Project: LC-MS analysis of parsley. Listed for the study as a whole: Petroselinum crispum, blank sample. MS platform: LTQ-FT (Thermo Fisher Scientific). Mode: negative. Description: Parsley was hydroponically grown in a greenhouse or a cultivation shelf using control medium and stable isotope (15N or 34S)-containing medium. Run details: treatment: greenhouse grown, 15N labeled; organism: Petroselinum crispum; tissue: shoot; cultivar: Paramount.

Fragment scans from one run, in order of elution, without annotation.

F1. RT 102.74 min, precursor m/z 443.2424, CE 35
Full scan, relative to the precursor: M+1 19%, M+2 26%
{"masses": [213.1972, 271.2119, 293.1745, 297.2153, 367.3604, 369.0289, 371.3635, 379.1462, 381.4251, 382.7478, 383.4646, 385.2066, 387.4479, 397.4487, 398.7169, 407.3151, 424.4120, 425.3087],
 "heights": [8, 7, 41, 12, 9, 8, 12, 11, 13, 33, 20, 8, 30, 14, 17, 28, 29, 100]}

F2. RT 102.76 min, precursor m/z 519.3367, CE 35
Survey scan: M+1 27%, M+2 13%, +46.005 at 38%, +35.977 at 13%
{"masses": [265.1271, 266.0687, 465.4194, 475.3882, 476.3782, 477.3522, 501.3810, 502.3882, 503.4395, 504.4138],
 "heights": [15, 3, 2, 36, 12, 2, 100, 35, 43, 13]}

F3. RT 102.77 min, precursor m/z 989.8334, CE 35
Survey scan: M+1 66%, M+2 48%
{"masses": [404.9268, 485.4259, 680.9576, 686.1884, 718.9201, 749.2011, 819.6667, 838.1064, 892.0996, 933.1615, 947.7273, 955.6340, 971.9207, 973.8607],
 "heights": [10, 20, 11, 18, 14, 49, 23, 11, 8, 22, 100, 35, 9, 78]}

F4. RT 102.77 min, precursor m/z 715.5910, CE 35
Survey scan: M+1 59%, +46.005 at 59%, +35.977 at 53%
{"masses": [461.4480, 669.2335, 697.5405, 699.6142],
 "heights": [43, 3, 4, 100]}

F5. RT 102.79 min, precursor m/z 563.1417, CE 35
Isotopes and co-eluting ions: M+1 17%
{"masses": [269.0744, 311.2125, 343.1416, 431.1396, 443.2138, 479.0293, 503.4276, 519.6072, 542.9844, 544.4721, 545.4973],
 "heights": [100, 3, 3, 23, 5, 2, 4, 14, 20, 3, 13]}

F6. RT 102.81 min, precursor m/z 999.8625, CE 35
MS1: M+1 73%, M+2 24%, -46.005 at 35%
{"masses": [391.3920, 520.5422, 613.7739, 699.7594, 760.9261, 765.6553, 805.6207, 890.8655, 905.3070, 921.3405, 927.5602, 939.7865, 941.9772, 957.9855, 966.0175, 973.9901, 983.8290, 984.6929],
 "heights": [4, 5, 4, 5, 17, 6, 4, 6, 19, 12, 7, 6, 6, 7, 8, 5, 100, 6]}

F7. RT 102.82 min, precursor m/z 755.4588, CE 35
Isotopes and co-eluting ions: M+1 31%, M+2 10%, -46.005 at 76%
{"masses": [417.3732, 423.1893, 527.7892, 651.6759, 691.7463, 693.5441, 701.5073, 702.6059, 710.2483, 711.3187, 712.2841, 713.0602, 714.6456, 718.3625, 719.4608, 720.5371, 737.5384, 738.6037],
 "heights": [7, 9, 8, 7, 11, 14, 33, 92, 100, 14, 28, 9, 8, 7, 11, 7, 30, 33]}

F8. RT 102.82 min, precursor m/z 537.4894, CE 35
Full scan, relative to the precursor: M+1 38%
{"masses": [475.5370, 476.5317, 479.3983, 491.5972, 492.9107, 493.5498, 501.3234, 519.4745, 520.6370, 521.4423, 522.3383],
 "heights": [84, 5, 5, 4, 3, 9, 2, 100, 11, 11, 4]}

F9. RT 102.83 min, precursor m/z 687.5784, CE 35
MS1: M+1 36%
{"masses": [265.2666, 573.6007, 605.1136, 615.8074, 621.4932, 627.7283, 629.4096, 631.4872, 633.6024, 643.5751, 645.6182, 647.7341, 657.3704, 661.2557, 671.1139, 671.7952, 672.6287, 673.9664],
 "heights": [5, 6, 8, 8, 8, 15, 20, 11, 5, 100, 62, 4, 5, 7, 14, 32, 5, 5]}

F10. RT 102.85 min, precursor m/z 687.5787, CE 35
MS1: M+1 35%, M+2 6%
{"masses": [641.1030, 641.7363, 643.6744, 651.4363, 669.6860],
 "heights": [5, 100, 2, 3, 4]}

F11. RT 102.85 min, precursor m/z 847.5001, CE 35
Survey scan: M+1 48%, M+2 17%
{"masses": [683.4935, 701.5098, 829.6458],
 "heights": [6, 100, 3]}

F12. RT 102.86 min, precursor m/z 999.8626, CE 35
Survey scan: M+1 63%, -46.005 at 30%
{"masses": [569.0731, 619.7614, 724.3474, 833.7023, 866.7450, 870.1593, 873.8853, 888.3439, 903.6545, 923.8623, 927.7909, 929.7788, 938.4032, 939.6420, 957.2788, 958.1313, 983.6808, 984.5857],
 "heights": [7, 13, 9, 11, 11, 12, 13, 17, 21, 13, 18, 8, 8, 14, 13, 8, 100, 22]}

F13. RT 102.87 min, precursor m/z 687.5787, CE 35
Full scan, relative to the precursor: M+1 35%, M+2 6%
{"masses": [499.3342, 537.1660, 572.4442, 586.5344, 625.2910, 626.6351, 641.5764, 642.6571, 643.9217, 644.7258, 652.2504, 654.8536, 670.4731, 671.6640],
 "heights": [3, 5, 2, 2, 2, 2, 8, 100, 4, 8, 3, 2, 5, 11]}

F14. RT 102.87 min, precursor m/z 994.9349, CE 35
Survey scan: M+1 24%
{"masses": [743.3585, 866.5448, 897.3406, 928.8949, 933.5383, 949.6152, 962.7085, 976.2902, 977.6307],
 "heights": [9, 8, 13, 18, 34, 10, 24, 68, 100]}

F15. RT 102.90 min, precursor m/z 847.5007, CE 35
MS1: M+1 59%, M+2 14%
{"masses": [683.4561, 701.4791, 802.4874, 803.6147, 829.0170, 829.8649],
 "heights": [11, 100, 3, 3, 5, 3]}

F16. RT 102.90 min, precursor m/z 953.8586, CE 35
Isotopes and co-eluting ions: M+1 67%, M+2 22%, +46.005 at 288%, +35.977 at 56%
{"masses": [699.7182, 937.9096],
 "heights": [78, 100]}

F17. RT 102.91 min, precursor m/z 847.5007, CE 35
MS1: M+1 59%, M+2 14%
{"masses": [556.5349, 675.8209, 684.5417, 700.9702, 701.9586, 702.6628, 715.5991, 773.9744, 774.8274, 785.7846, 787.8118, 801.6111, 804.3431, 811.6876, 829.7530, 830.6835],
 "heights": [3, 3, 12, 3, 79, 100, 2, 3, 2, 2, 4, 2, 2, 3, 14, 8]}

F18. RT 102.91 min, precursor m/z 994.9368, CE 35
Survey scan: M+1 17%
{"masses": [383.7709, 501.0649, 666.7468, 743.5410, 822.9131, 849.1157, 920.4417, 921.1392, 922.9163, 924.0948, 934.1150, 937.0316, 962.4580, 967.0991, 976.6528, 977.5469, 978.4413, 979.5515],
 "heights": [25, 40, 37, 49, 25, 61, 57, 26, 13, 29, 45, 44, 27, 13, 13, 100, 27, 16]}

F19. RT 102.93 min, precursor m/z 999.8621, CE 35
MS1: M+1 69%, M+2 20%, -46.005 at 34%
{"masses": [557.7111, 662.7519, 719.6389, 754.3951, 881.3964, 938.9435, 955.8606, 981.0139, 982.7142],
 "heights": [27, 12, 14, 15, 54, 13, 15, 100, 57]}

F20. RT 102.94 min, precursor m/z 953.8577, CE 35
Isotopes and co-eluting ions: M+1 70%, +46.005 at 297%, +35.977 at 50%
{"masses": [699.7353, 937.8232],
 "heights": [84, 100]}

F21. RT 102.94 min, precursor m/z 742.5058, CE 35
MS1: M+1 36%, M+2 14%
{"masses": [412.2720, 724.4395],
 "heights": [100, 14]}

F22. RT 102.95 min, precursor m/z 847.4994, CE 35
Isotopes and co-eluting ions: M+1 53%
{"masses": [556.5642, 683.4008, 684.5703, 701.6296, 702.4810, 743.8325, 773.7852, 785.7542, 787.0618, 789.9581, 803.6351, 829.6401, 830.6815],
 "heights": [2, 5, 9, 39, 100, 2, 3, 2, 4, 2, 6, 7, 11]}

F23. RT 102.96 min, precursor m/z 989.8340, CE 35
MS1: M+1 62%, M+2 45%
{"masses": [496.3063, 566.7067, 630.1716, 648.6746, 675.0564, 709.0858, 866.7286, 903.3672, 922.4131, 947.4503, 954.1483, 972.0344, 973.9373],
 "heights": [9, 9, 39, 9, 8, 21, 13, 34, 33, 27, 41, 100, 13]}

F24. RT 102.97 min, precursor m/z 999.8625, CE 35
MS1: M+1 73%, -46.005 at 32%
{"masses": [535.7231, 604.4484, 610.8938, 676.2894, 679.4161, 729.5769, 732.4852, 739.1130, 769.8572, 845.2941, 858.4495, 882.9255, 920.4266, 941.9048, 945.2689, 956.1154, 981.9142, 982.8718],
 "heights": [24, 33, 18, 26, 17, 28, 20, 63, 27, 17, 27, 37, 28, 74, 38, 28, 100, 80]}

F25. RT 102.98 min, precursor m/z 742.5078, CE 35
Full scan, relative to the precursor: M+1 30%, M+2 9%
{"masses": [412.2484, 723.4304, 724.4927],
 "heights": [100, 2, 13]}

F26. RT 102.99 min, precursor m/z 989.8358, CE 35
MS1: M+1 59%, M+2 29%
{"masses": [466.4885, 499.2569, 772.1348, 774.6262, 884.5868, 918.8479, 928.5243, 929.5593, 972.1782, 986.3337],
 "heights": [12, 40, 10, 12, 15, 15, 24, 9, 100, 39]}

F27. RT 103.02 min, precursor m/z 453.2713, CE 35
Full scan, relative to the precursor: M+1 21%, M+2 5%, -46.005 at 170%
{"masses": [393.4277, 395.3574, 407.3147, 417.3415, 434.3403, 435.4890],
 "heights": [2, 7, 100, 2, 5, 33]}

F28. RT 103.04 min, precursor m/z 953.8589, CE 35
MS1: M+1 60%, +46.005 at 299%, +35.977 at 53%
{"masses": [699.7513, 700.6341, 938.2875, 938.9775],
 "heights": [31, 77, 20, 100]}

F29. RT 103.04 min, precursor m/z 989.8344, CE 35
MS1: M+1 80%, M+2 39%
{"masses": [397.2196, 658.8511, 721.9116, 769.8077, 787.9590, 791.8595, 859.8306, 879.4648, 884.8392, 891.8883, 899.5150, 911.9401, 915.1183, 929.7333, 947.6068, 971.3900],
 "heights": [17, 53, 47, 14, 22, 53, 18, 29, 13, 16, 18, 40, 35, 49, 77, 100]}

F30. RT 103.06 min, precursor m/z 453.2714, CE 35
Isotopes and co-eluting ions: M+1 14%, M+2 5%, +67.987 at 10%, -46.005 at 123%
{"masses": [391.4621, 393.4484, 395.4174, 407.3722, 409.4654, 417.3050, 434.9765],
 "heights": [22, 5, 5, 100, 12, 2, 11]}

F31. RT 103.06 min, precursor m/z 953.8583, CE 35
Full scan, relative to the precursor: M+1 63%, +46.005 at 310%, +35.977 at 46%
{"masses": [699.6634, 700.6638, 938.1926, 938.8666],
 "heights": [25, 58, 10, 100]}

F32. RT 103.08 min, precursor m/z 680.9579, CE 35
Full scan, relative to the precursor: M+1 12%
{"masses": [280.9996, 331.0961, 369.0544, 381.0000, 419.1751, 431.0422, 481.2338, 618.6840, 620.5643, 621.3954, 622.5829, 634.7915, 636.4188, 637.5596, 645.6180, 646.6032, 662.6108, 663.6154],
 "heights": [19, 23, 8, 15, 7, 22, 7, 19, 19, 11, 9, 9, 17, 8, 9, 12, 100, 49]}

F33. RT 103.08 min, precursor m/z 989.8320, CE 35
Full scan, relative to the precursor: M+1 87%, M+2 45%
{"masses": [379.6741, 516.0967, 531.0938, 675.6523, 735.9113, 775.8201, 803.5167, 861.3572, 921.5455, 927.6545, 945.7979, 951.6859, 953.5302, 970.9868, 972.0754],
 "heights": [18, 21, 14, 12, 18, 13, 17, 8, 24, 8, 24, 24, 22, 100, 45]}

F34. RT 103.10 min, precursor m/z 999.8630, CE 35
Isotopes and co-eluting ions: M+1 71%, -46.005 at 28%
{"masses": [494.5728, 495.2782, 670.4347, 727.1761, 872.8942, 896.8752, 900.7358, 909.6125, 937.8342, 939.1049, 940.9255, 957.6826, 982.6371, 983.4943],
 "heights": [17, 10, 15, 4, 25, 15, 52, 15, 8, 26, 12, 11, 100, 33]}

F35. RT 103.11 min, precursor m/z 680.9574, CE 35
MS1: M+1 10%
{"masses": [281.0621, 331.0151, 381.0815, 431.1564, 481.1052, 576.4659, 577.3542, 590.1039, 606.8058, 618.8531, 620.1303, 620.7352, 622.5588, 634.6508, 636.3810, 646.6796, 662.6179, 663.6082],
 "heights": [20, 14, 18, 12, 13, 7, 8, 9, 11, 21, 12, 13, 25, 17, 31, 10, 100, 32]}

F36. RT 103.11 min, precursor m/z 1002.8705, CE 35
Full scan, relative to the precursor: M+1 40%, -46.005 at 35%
{"masses": [854.9951, 861.6724, 885.6244, 922.9489, 928.9713, 956.4489, 959.0992, 962.8650, 984.7861],
 "heights": [52, 31, 46, 42, 44, 20, 48, 86, 100]}

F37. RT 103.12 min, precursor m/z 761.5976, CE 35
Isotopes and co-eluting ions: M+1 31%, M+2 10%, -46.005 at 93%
{"masses": [507.2396, 508.3162, 673.6071, 681.5694, 697.5958, 699.0187, 699.8110, 701.4360, 703.5184, 714.6155, 715.7379, 716.8083, 717.7361, 725.5275, 743.6451, 744.5764, 745.6993, 746.6727],
 "heights": [27, 18, 12, 8, 7, 9, 20, 13, 31, 9, 21, 15, 49, 23, 100, 26, 22, 21]}

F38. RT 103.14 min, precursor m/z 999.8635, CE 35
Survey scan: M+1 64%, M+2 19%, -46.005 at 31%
{"masses": [384.0786, 403.3036, 600.8939, 708.6759, 741.0477, 815.5070, 857.7938, 858.7614, 938.8864, 946.6730, 956.5760, 982.8044, 983.7965, 997.7141],
 "heights": [11, 17, 20, 22, 18, 16, 10, 9, 11, 11, 14, 100, 15, 19]}

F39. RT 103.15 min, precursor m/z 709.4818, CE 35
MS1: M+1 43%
{"masses": [279.2367, 280.3040, 447.2813, 448.3621, 649.6253, 691.6234, 692.4301],
 "heights": [100, 24, 15, 4, 3, 9, 5]}

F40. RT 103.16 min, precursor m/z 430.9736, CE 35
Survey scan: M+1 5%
{"masses": [144.0152, 144.9122, 159.0518, 160.0337, 160.8544, 161.8863, 168.9643, 175.9223, 176.9026, 269.1253, 281.0967, 394.1273, 397.4503, 412.2518, 413.2331, 414.2936, 415.2279, 416.1451],
 "heights": [6, 8, 5, 7, 8, 5, 25, 6, 9, 6, 33, 11, 5, 100, 26, 4, 20, 4]}

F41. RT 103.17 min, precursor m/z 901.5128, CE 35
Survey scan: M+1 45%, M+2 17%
{"masses": [737.5460, 755.5759, 827.7437, 883.6248],
 "heights": [9, 100, 2, 2]}

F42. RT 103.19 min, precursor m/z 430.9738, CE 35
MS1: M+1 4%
{"masses": [144.0507, 144.9074, 158.9350, 159.8987, 160.8520, 161.8808, 168.9875, 176.9084, 231.1010, 269.1989, 281.0760, 394.3761, 395.4091, 397.2338, 412.2071, 413.3617, 415.3063, 416.3393],
 "heights": [4, 5, 6, 4, 4, 8, 18, 6, 4, 6, 26, 14, 6, 6, 100, 24, 22, 5]}

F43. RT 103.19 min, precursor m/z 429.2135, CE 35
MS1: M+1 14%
{"masses": [142.8836, 143.9359, 158.8681, 160.0920, 160.8999, 175.8974, 176.9341, 367.3247, 369.3923, 393.2722, 394.2815, 396.1688, 399.3423, 409.1962, 411.3096, 414.2403],
 "heights": [3, 13, 15, 4, 10, 10, 6, 4, 3, 26, 4, 9, 4, 7, 100, 27]}

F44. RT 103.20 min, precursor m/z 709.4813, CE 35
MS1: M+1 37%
{"masses": [279.3029, 447.3273, 448.3591, 691.4835],
 "heights": [100, 10, 3, 7]}

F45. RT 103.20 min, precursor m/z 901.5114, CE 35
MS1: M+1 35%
{"masses": [737.6027, 755.4548, 883.5557],
 "heights": [7, 100, 4]}

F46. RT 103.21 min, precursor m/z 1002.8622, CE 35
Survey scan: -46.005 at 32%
{"masses": [602.6177, 648.6159, 671.8668, 750.0355, 814.7135, 838.8835, 844.5907, 846.8280, 942.4456, 958.7379, 984.1371, 985.1926, 987.5243],
 "heights": [14, 41, 9, 16, 11, 33, 18, 15, 11, 41, 55, 100, 11]}

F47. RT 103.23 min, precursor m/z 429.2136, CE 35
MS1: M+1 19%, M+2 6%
{"masses": [142.8676, 143.9336, 158.9477, 160.1870, 160.9117, 161.9430, 175.9820, 177.0148, 343.1484, 385.3078, 393.3426, 394.3446, 396.3661, 398.3257, 399.3111, 409.2648, 411.2389, 414.2452],
 "heights": [3, 10, 16, 3, 11, 6, 11, 4, 2, 3, 19, 2, 9, 3, 4, 5, 100, 33]}

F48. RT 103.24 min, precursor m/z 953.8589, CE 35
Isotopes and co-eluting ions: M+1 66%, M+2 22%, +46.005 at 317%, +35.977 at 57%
{"masses": [700.6331, 701.6920, 938.2408, 939.8569],
 "heights": [32, 45, 6, 100]}

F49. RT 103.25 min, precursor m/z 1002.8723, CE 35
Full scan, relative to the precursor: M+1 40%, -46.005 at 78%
{"masses": [293.0302, 425.1441, 430.3796, 563.3793, 761.1061, 789.2124, 791.1226, 830.4764, 922.1462, 928.0709, 939.6631, 940.5958, 958.4766, 963.0953, 982.8750, 984.6844, 985.5884, 996.7955],
 "heights": [42, 52, 17, 11, 77, 47, 28, 38, 40, 20, 20, 42, 100, 47, 22, 72, 89, 22]}

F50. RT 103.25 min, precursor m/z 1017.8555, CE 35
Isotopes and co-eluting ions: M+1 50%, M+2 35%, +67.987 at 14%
{"masses": [475.3137, 549.3529, 699.7859, 747.5984, 763.6184, 795.5581, 829.8502, 886.1021, 926.9274, 937.7456, 939.9103, 972.8948, 982.0447, 999.3268, 999.9316, 1001.9386],
 "heights": [7, 10, 4, 8, 68, 7, 14, 10, 20, 17, 30, 7, 29, 48, 21, 100]}

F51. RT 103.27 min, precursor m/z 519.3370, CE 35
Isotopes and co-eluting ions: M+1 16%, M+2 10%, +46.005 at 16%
{"masses": [265.1146, 266.1924, 463.4711, 475.3148, 476.4119, 477.5110, 501.3707, 502.4012, 503.4263, 504.4570],
 "heights": [17, 3, 3, 36, 11, 2, 100, 36, 45, 16]}

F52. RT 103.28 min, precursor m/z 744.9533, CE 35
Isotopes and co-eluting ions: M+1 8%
{"masses": [412.2712, 413.2323, 414.2911, 680.9308, 700.6541, 701.9171, 726.6937, 727.7967],
 "heights": [8, 14, 15, 100, 3, 3, 5, 2]}

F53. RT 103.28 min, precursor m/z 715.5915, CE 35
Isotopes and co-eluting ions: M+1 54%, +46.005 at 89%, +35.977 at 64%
{"masses": [461.3792, 699.6454],
 "heights": [45, 100]}

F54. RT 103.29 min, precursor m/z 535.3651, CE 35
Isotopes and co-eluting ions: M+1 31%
{"masses": [155.0646, 181.0690, 199.0312, 255.2162, 273.2145, 279.2492, 281.1411, 447.4530, 467.3325, 473.4846, 475.3035, 489.3375, 490.4611, 491.4766, 493.4227, 516.8548, 517.5072, 519.3470],
 "heights": [4, 3, 11, 10, 33, 100, 3, 3, 8, 19, 7, 12, 9, 58, 10, 7, 43, 18]}

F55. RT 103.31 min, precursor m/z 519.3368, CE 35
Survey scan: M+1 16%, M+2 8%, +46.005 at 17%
{"masses": [265.1309, 266.0799, 463.3398, 475.3434, 476.3575, 477.1931, 501.4225, 502.4401, 503.3568, 504.4080],
 "heights": [15, 4, 2, 30, 10, 3, 100, 32, 41, 13]}

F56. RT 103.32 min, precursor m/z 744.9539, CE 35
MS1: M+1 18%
{"masses": [412.3163, 413.2808, 414.3594, 507.5096, 680.9295, 726.5256, 727.6967],
 "heights": [8, 11, 19, 3, 100, 4, 3]}

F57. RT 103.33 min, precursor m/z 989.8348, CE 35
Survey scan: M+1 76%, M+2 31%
{"masses": [353.4113, 541.3517, 633.5788, 677.9642, 679.9577, 733.9987, 762.5896, 775.5490, 829.6107, 859.9507, 873.8392, 919.1201, 927.6493, 936.8726, 948.0642, 972.0365, 972.8557, 974.7079],
 "heights": [68, 42, 45, 49, 23, 23, 59, 77, 65, 61, 36, 74, 99, 100, 81, 62, 29, 42]}

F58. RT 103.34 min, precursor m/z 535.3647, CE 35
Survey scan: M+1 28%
{"masses": [181.1488, 199.1411, 255.1932, 273.1866, 279.2529, 281.1707, 417.4324, 429.0381, 447.3776, 467.2344, 472.9263, 475.4712, 489.0247, 491.3990, 493.6546, 507.5571, 517.4042, 519.4799],
 "heights": [7, 6, 10, 23, 100, 4, 6, 6, 7, 7, 8, 9, 10, 88, 6, 7, 55, 20]}

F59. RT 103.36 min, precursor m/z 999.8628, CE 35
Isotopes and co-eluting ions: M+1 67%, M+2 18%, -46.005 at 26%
{"masses": [523.2504, 639.4095, 753.8567, 799.3611, 829.8958, 840.1365, 841.8239, 928.0115, 940.0253, 942.2428, 943.7964, 957.7982, 965.4331, 969.8110, 982.1316, 983.1951, 983.8929, 987.1097],
 "heights": [14, 19, 19, 15, 34, 16, 26, 26, 74, 32, 43, 100, 14, 28, 25, 35, 60, 29]}

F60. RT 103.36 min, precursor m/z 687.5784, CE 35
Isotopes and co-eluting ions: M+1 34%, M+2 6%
{"masses": [451.4580, 584.6667, 587.4160, 604.0335, 625.3757, 627.4265, 628.6520, 640.7492, 642.0870, 642.7739, 643.9019, 644.7766, 645.7393, 659.7075, 669.6345, 670.5216, 671.6206, 672.6559],
 "heights": [3, 3, 3, 5, 6, 4, 4, 3, 60, 100, 6, 9, 5, 4, 9, 6, 11, 3]}

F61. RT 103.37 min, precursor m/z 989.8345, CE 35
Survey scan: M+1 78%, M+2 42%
{"masses": [366.9748, 440.6615, 679.6542, 680.5260, 693.7133, 699.9177, 735.5209, 822.1558, 861.7981, 866.0603, 912.0837, 916.9614, 921.7009, 933.2234, 936.4512, 947.7184, 961.3611, 974.8860],
 "heights": [53, 44, 87, 22, 31, 34, 81, 40, 22, 19, 36, 70, 44, 32, 21, 100, 41, 41]}

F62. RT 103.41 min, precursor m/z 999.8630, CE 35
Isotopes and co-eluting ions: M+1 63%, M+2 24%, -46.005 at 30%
{"masses": [491.8710, 691.3381, 705.2206, 715.4010, 844.2278, 871.9034, 887.8077, 897.8884, 913.4592, 939.6079, 943.0444, 957.5914, 958.4475, 965.5662, 982.0320, 983.7753, 984.4783, 985.8384],
 "heights": [12, 15, 25, 15, 14, 10, 15, 21, 25, 13, 19, 44, 9, 20, 26, 100, 22, 20]}

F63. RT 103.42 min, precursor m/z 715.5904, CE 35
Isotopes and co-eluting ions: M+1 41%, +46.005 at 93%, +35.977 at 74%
{"masses": [461.3553, 671.7062, 679.3476, 697.4626, 699.7248],
 "heights": [46, 3, 7, 3, 100]}

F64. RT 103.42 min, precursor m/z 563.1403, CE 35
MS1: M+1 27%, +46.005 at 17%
{"masses": [269.0189, 311.2346, 431.2289, 443.1765, 501.5263, 503.5399, 519.5909, 535.5438, 543.1434, 544.4545, 545.4692],
 "heights": [100, 3, 21, 4, 3, 3, 13, 2, 7, 3, 11]}

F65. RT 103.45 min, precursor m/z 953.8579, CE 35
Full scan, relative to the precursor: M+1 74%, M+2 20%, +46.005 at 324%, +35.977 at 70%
{"masses": [699.6680, 937.7720],
 "heights": [92, 100]}

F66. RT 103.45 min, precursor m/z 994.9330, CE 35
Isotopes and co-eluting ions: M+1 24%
{"masses": [483.3716, 608.4186, 621.2386, 651.7069, 694.6854, 933.7916, 954.9044, 966.6274, 974.8794, 976.4634, 977.3008, 990.5752],
 "heights": [30, 40, 27, 33, 22, 24, 19, 22, 13, 95, 100, 13]}

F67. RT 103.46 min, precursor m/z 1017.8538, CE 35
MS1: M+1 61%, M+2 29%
{"masses": [573.2212, 633.7103, 688.5865, 711.9753, 741.6470, 745.7061, 762.4333, 763.4591, 766.0861, 897.4412, 899.5901, 937.3517, 938.2986, 958.0369, 983.6171, 999.7438, 1000.6462, 1001.6823],
 "heights": [15, 22, 41, 29, 15, 18, 18, 73, 12, 22, 46, 53, 38, 55, 13, 100, 21, 71]}

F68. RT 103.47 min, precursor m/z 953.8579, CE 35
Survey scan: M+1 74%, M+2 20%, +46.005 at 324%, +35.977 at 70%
{"masses": [700.6795, 701.7801, 939.2597, 939.9099],
 "heights": [16, 52, 16, 100]}

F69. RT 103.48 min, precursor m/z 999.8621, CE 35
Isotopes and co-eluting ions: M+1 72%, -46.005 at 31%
{"masses": [702.6053, 709.2034, 744.7845, 751.6893, 759.9324, 775.6801, 865.4578, 899.9330, 912.7649, 915.1661, 938.1011, 954.0350, 956.0601, 967.1327, 981.3245, 981.9346, 982.5432],
 "heights": [8, 16, 7, 8, 14, 11, 13, 11, 7, 10, 26, 18, 7, 29, 37, 32, 100]}

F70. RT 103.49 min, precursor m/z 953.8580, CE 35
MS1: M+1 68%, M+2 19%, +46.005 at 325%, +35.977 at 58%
{"masses": [699.6115, 937.7893],
 "heights": [86, 100]}

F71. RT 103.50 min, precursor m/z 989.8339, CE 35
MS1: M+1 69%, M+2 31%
{"masses": [514.4897, 651.5048, 684.5968, 729.4340, 760.0565, 795.1617, 891.5841, 898.5613, 905.6436, 912.7878, 917.9656, 928.8002, 932.7802, 946.6458, 972.5537],
 "heights": [23, 23, 61, 80, 100, 40, 44, 47, 73, 16, 33, 25, 14, 47, 98]}

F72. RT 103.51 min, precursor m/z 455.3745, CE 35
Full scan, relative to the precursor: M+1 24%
{"masses": [367.4114, 381.3683, 393.4095, 395.4477, 397.4790, 409.2961, 411.4361, 419.0633, 425.4984, 436.4115, 437.4046],
 "heights": [4, 8, 7, 27, 5, 55, 12, 2, 3, 6, 100]}

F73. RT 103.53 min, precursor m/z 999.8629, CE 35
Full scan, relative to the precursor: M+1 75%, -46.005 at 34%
{"masses": [556.0127, 576.9747, 591.3229, 678.6505, 769.4905, 783.0361, 855.6653, 888.3845, 895.5220, 981.3879, 982.1484, 982.9449, 983.7833],
 "heights": [13, 13, 22, 30, 13, 31, 14, 51, 35, 55, 100, 19, 32]}

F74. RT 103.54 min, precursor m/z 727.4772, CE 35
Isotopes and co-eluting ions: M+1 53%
{"masses": [313.2478, 431.3868, 523.4068, 563.6198, 581.5144, 597.2678, 643.2130, 655.4828, 663.0475, 667.3506, 682.6806, 683.5212, 691.4493, 692.6159, 708.9841, 709.7073, 711.6446, 712.6573],
 "heights": [5, 15, 9, 6, 100, 5, 7, 4, 22, 6, 9, 8, 6, 8, 19, 23, 16, 7]}
